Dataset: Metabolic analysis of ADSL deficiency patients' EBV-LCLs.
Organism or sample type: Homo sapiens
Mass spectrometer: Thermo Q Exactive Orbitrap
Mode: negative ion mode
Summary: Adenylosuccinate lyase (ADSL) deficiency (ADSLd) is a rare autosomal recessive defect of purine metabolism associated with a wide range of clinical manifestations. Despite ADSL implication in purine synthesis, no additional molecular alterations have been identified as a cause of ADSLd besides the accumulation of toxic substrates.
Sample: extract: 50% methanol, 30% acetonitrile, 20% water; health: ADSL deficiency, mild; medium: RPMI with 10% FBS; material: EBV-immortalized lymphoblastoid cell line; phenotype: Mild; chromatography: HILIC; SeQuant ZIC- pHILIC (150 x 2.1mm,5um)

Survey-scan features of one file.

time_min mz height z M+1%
15.48 138.020 7.6e5 - -
15.54 89.025 9.0e5 - -
15.56 115.077 1.6e6 - -
15.61 96.970 3.4e6 - -
15.82 173.104 3.4e6 1 6
15.84 94.981 6.0e6 - -
15.84 172.958 1.4e6 - -
15.90 90.971 2.2e6 - -
15.90 115.077 1.7e6 - -
15.95 143.108 9.9e5 - -
16.03 90.971 2.3e6 - -
16.39 94.993 6.3e5 - -
16.41 100.986 3.2e6 - -
16.43 94.981 5.6e6 - -
16.48 90.971 2.4e6 - -
16.56 94.981 5.6e6 - -
16.58 100.986 3.2e6 - -
16.60 96.970 2.6e6 - -
16.67 90.971 2.4e6 - -
16.79 100.986 3.3e6 - -
16.86 101.061 2.1e6 - -
16.90 100.986 3.5e6 - -
16.96 90.971 2.5e6 - -
16.98 96.970 2.4e6 - -
17.03 89.025 9.1e5 - -
17.09 115.077 1.6e6 - -
17.15 156.943 6.2e5 - -
17.17 94.993 6.9e5 - -
17.22 96.970 2.2e6 - -
17.24 94.981 5.2e6 - -
17.28 100.986 4.0e6 - -
17.30 90.971 2.5e6 - -
17.34 144.975 9.7e5 - -
17.37 94.993 7.3e5 - -
17.41 94.981 5.3e6 - -
17.47 100.986 4.6e6 - -
17.47 89.025 8.5e5 - -
17.56 96.970 2.0e6 - -
17.58 94.993 7.7e5 - -
17.70 100.986 6.3e6 - -
17.79 100.986 1.1e7 - -
17.79 115.077 1.6e6 - -
17.79 143.108 9.8e5 - -
17.79 80.012 7.5e5 - -
17.91 140.978 3.1e6 - -
17.96 156.943 1.2e6 - -
17.96 222.915 8.1e5 - -
17.98 262.908 6.0e5 - -
18.00 84.009 8.7e5 - -
18.02 101.061 2.4e6 - -
18.02 87.045 1.3e6 - -
18.04 96.988 2.2e6 - -
18.08 314.900 6.7e5 - -
18.08 270.943 6.5e5 - -
18.10 100.986 6.1e7 - -
18.10 144.975 1.6e7 1 2
18.10 206.950 1.2e7 1 3
18.10 268.925 1.0e7 1 2
18.10 440.861 6.8e6 1 6
18.10 190.955 2.1e6 - -
18.10 84.991 1.1e6 - -
18.10 168.973 9.1e5 - -
18.10 150.962 6.8e5 - -
18.10 187.955 6.2e5 - -
18.12 162.960 6.9e7 1 1
18.12 228.932 5.2e7 1 2
18.12 184.968 2.8e7 1 3
18.12 188.939 2.4e7 1 2
18.12 334.897 2.3e7 1 4
18.12 166.957 2.2e7 1 2
18.12 294.904 2.2e7 1 3
18.12 400.868 2.2e7 1 5
18.12 122.968 1.7e7 - -
18.12 140.978 8.4e6 1 1
18.12 312.915 7.6e6 1 5
18.12 272.922 6.5e6 1 4
18.12 347.886 6.0e6 1 6
18.12 506.833 5.2e6 1 6
18.12 367.882 4.4e6 1 5
18.12 612.797 3.8e6 1 10
18.12 546.825 2.3e6 1 7
18.12 824.727 1.5e6 1 13
18.12 246.943 9.7e5 - -
18.12 296.919 9.5e5 - -
18.14 80.012 6.4e6 1 3
18.14 484.851 2.9e6 1 7
18.14 378.887 2.2e6 1 3
18.14 202.953 2.1e6 - -
18.14 356.905 2.0e6 - -
18.14 256.927 1.5e6 - -
18.14 440.885 1.3e6 - -
18.14 124.002 7.9e5 - -
18.14 718.762 7.0e5 - -
18.14 250.940 6.9e5 - -
18.14 389.878 6.6e5 - -
18.14 462.869 6.0e5 - -
18.17 116.960 1.3e6 - -
18.17 204.971 7.9e5 - -
18.17 171.960 7.8e5 - -
18.17 362.892 7.3e5 - -
